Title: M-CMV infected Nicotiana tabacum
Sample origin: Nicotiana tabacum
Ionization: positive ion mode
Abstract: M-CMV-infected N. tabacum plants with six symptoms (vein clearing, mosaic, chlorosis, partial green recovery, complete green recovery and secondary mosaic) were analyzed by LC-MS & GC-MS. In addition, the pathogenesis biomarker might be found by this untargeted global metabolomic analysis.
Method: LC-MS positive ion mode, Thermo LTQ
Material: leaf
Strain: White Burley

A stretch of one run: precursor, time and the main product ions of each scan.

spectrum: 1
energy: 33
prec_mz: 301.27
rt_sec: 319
#m/e,Abundance
108.99,23
159.12,26
171.12,90
173.28,49
193.09,30
217.23,31
245.12,999
246.21,173
255.34,608
265.40,25
283.16,303
284.15,25

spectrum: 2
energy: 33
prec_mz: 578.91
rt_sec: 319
#m/e,Abundance
301.27,999
509.44,32

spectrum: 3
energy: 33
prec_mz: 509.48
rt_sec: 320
#m/e,Abundance
185.11,226
195.12,42
203.11,950
203.98,89
215.33,44
253.89,59
259.12,999
260.32,132
328.88,44
347.44,809
348.37,141
350.54,42
401.49,62
423.67,44
427.59,47
440.07,54
440.71,42
453.49,161
455.42,42
463.26,43
472.04,42
477.40,98
478.28,60
490.48,85
491.63,212
492.65,85
493.75,54
499.64,50

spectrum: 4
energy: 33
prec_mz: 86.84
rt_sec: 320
#m/e,Abundance
54.96,2
68.88,1
86.86,999

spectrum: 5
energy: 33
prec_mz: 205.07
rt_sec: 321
#m/e,Abundance
148.99,999
186.10,115
187.08,79

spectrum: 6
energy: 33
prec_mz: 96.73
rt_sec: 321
#m/e,Abundance
95.91,999
96.95,211

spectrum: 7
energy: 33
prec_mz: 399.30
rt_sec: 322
#m/e,Abundance
199.06,294
299.19,999

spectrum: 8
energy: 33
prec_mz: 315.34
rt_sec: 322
#m/e,Abundance
187.09,999
188.07,40
227.15,41
269.16,131
279.16,71
296.35,35
297.27,65

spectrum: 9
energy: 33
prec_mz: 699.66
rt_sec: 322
#m/e,Abundance
277.21,999
278.29,66
357.33,147
365.33,37
369.46,20
385.13,25
421.12,47
429.33,274
536.83,73
537.45,490
538.51,170
607.50,102
608.48,31
663.53,30
667.63,25
681.32,154

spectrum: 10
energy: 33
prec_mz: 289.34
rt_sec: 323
#m/e,Abundance
122.96,23
133.08,36
134.99,44
147.03,22
161.10,23
163.20,20
165.16,22
175.10,23
177.09,25
187.19,25
191.18,22
201.25,33
205.28,25
215.29,49
229.20,32
231.18,186
245.27,62
271.20,999
272.07,21

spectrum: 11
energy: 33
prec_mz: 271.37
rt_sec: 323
#m/e,Abundance
95.04,149
104.89,66
106.96,77
109.05,139
119.01,153
121.05,132
123.06,131
133.01,182
134.98,159
144.98,117
147.09,400
148.61,67
149.26,178
159.15,303
161.04,404
163.11,258
173.09,308
175.13,271
177.23,295
187.23,505
188.34,63
189.19,249
191.20,90
201.07,612
215.22,999
216.23,97
229.24,461
243.17,113

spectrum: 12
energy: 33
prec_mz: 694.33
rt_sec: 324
#m/e,Abundance
229.30,47
243.31,120
261.24,166
263.26,28
293.19,41
302.50,26
331.37,33
335.42,154
353.36,813
367.51,33
479.52,49
497.47,999
505.97,37
514.15,126
515.04,307
523.33,27
573.28,25
608.59,37
637.95,33
657.59,28
659.07,228
659.67,396
661.64,39
663.19,33
663.86,133
675.72,191
676.80,115
677.54,90

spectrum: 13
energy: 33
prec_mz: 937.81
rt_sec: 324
#m/e,Abundance
405.27,23
497.46,44
519.53,69
659.62,615
660.69,178
681.49,999
682.52,274
775.81,93
776.78,39

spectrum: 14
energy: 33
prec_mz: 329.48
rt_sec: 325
#m/e,Abundance
311.24,999
312.40,152

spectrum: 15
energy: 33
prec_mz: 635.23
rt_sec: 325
#m/e,Abundance
329.29,999
335.38,24
336.43,26
337.46,30
338.36,35
598.59,82
599.81,35
616.68,507
617.71,166
618.71,23

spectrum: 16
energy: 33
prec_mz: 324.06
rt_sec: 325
#m/e,Abundance
99.93,201
187.13,54
207.31,57
221.15,63
222.21,47
227.33,40
235.21,84
251.19,61
260.47,38
261.36,45
262.48,69
263.31,45
271.34,165
277.42,49
278.71,111
280.36,108
286.54,71
287.35,124
288.21,205
289.31,118
291.09,336
292.16,58
295.22,74
304.66,69
305.32,542
306.26,999
307.31,197
308.52,104

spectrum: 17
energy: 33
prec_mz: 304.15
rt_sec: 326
#m/e,Abundance
111.01,21
198.98,202
285.69,38
286.85,999

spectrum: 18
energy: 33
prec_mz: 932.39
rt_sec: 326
#m/e,Abundance
287.06,240
313.48,287
335.43,257
493.56,58
531.57,44
573.75,511
577.73,41
591.59,999
613.56,38
615.56,52
651.64,49
652.56,40
653.56,95
675.74,39
735.55,69
753.02,46
769.79,54
770.82,55
795.95,40
862.36,37
877.96,131
879.99,43
895.66,202
896.77,51
897.91,76
898.74,38
912.94,52
913.68,70

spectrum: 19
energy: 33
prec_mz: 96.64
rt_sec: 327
#m/e,Abundance
95.97,999
96.97,234

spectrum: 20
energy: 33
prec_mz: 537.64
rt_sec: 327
#m/e,Abundance
184.98,351
203.06,915
259.24,800
260.13,107
281.10,451
282.05,89
298.81,122
300.20,49
320.40,69
356.74,29
357.58,45
360.22,45
375.28,999
376.30,224
425.33,28
429.28,62
469.39,50
470.31,29
481.50,155
502.14,57
503.03,142
504.11,76
505.22,88
506.55,75
518.69,119
519.35,506
520.40,194
521.29,112

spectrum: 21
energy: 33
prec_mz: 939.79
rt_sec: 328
#m/e,Abundance
497.58,27
519.48,44
659.55,475
660.62,173
661.61,35
681.64,999
682.59,355
683.64,83
775.77,91
776.82,41

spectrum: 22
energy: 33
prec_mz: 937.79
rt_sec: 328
#m/e,Abundance
405.27,25
497.52,38
519.50,82
659.58,482
660.66,127
681.52,999
682.55,270
775.80,90
776.87,28

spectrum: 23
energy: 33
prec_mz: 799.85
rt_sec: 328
#m/e,Abundance
519.52,999
520.55,239
521.57,931
522.53,198

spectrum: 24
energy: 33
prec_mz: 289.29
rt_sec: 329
#m/e,Abundance
95.04,30
108.87,24
118.90,22
123.02,36
133.18,57
135.13,49
137.18,23
147.07,37
149.14,27
158.99,22
161.09,46
163.14,28
165.00,33
175.20,30
177.12,27
179.16,34
187.20,26
201.15,45
203.20,32
205.20,34
215.18,80
229.17,32
231.13,202
233.20,43
245.24,94
271.33,999

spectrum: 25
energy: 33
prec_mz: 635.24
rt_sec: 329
#m/e,Abundance
329.31,999

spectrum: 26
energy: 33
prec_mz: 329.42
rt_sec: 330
#m/e,Abundance
120.93,20
199.17,59
219.05,42
237.31,24
251.47,43
252.98,34
255.34,29
282.67,33
286.57,30
310.39,131
311.35,999
312.39,181

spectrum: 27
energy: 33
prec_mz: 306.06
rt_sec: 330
#m/e,Abundance
133.03,62
159.00,55
174.98,69
179.20,85
187.09,60
201.26,54
205.15,80
215.20,74
221.26,62
229.24,69
233.20,144
237.12,66
243.15,55
257.24,181
259.18,144
261.21,120
263.24,62
269.27,82
270.46,68
271.26,254
273.27,248
274.25,82
275.25,114
277.47,70
287.31,999
288.08,653
289.39,786
292.20,57

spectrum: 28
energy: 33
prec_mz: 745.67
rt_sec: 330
#m/e,Abundance
249.14,51
467.31,375
468.35,65
519.49,999
520.49,242
583.50,24

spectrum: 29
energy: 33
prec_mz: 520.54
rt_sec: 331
#m/e,Abundance
184.04,999
185.11,31
502.55,677
503.50,115

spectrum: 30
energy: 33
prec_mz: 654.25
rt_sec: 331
#m/e,Abundance
634.88,38
635.87,23
637.39,999
